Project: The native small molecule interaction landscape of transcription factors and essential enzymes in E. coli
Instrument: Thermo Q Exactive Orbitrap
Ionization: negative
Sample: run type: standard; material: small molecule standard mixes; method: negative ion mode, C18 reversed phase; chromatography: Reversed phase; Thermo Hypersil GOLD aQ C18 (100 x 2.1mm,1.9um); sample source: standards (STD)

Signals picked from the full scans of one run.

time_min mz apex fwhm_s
9.51 331.140 5.3e4 10
9.52 241.144 7.1e4 20
9.52 752.815 6.7e4 16
9.52 304.776 6.1e4 9
9.52 349.186 5.8e4 16
9.54 964.719 9.3e4 64
9.54 781.756 7.6e4 6
9.54 533.875 5.4e4 7
9.54 381.113 5.3e4 6
9.56 808.586 7.2e4 21
9.56 266.151 6.5e4 15
9.56 396.392 6.4e4 11
9.56 426.839 6.2e4 25
9.56 429.212 6.0e4 25
9.57 311.222 7.6e4 22
9.57 341.232 6.5e4 12
9.59 399.239 6.7e4 89
9.59 549.525 5.7e4 4
9.59 662.833 5.4e4 5
9.59 438.884 5.1e4 10
9.62 994.674 6.1e4 6
9.64 639.838 7.2e4 12
9.64 552.843 6.9e4 26
9.65 733.817 6.5e4 33
9.65 478.850 6.1e4 10
9.67 371.171 6.2e4 11
9.68 242.176 7.5e4 19
9.68 399.329 6.7e4 7
9.68 298.878 6.1e4 17
9.70 668.787 7.7e4 23
9.70 323.220 6.1e4 6
9.70 257.239 5.9e4 12
9.70 401.218 5.4e4 8
9.71 227.092 6.7e4 10
9.71 736.771 6.6e4 17
9.71 592.835 6.1e4 50
9.73 719.783 7.3e4 40
9.73 544.858 6.6e4 26
9.73 233.154 5.2e4 11
9.75 781.753 8.0e4 17
